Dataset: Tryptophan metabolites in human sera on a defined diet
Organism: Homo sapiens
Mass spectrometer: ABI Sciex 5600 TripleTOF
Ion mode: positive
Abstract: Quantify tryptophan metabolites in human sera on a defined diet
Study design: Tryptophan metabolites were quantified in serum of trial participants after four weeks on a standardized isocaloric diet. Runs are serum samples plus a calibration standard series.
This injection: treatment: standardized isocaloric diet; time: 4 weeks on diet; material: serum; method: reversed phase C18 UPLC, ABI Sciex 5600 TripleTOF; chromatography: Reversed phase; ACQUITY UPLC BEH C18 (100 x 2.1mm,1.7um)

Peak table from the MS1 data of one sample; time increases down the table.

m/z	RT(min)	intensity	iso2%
282.311	18.59	1.7e3	-
331.301	18.59	1.5e3	-
263.267	18.82	9.3e2	-
281.279	18.82	9.3e2	-
342.319	18.98	6.0e3	-
398.811	18.98	2.4e3	-
478.388	18.98	2.0e3	-
184.092	18.98	1.7e3	-
369.395	18.98	1.4e3	-
399.818	18.98	1.3e3	-
371.361	18.98	1.2e3	-
411.820	18.98	9.6e2	-
357.345	18.98	8.9e2	-
342.820	19.09	4.8e3	-
408.357	19.09	2.5e3	-
228.221	19.09	2.4e3	-
226.205	19.09	2.0e3	-
370.301	19.13	1.8e3	-
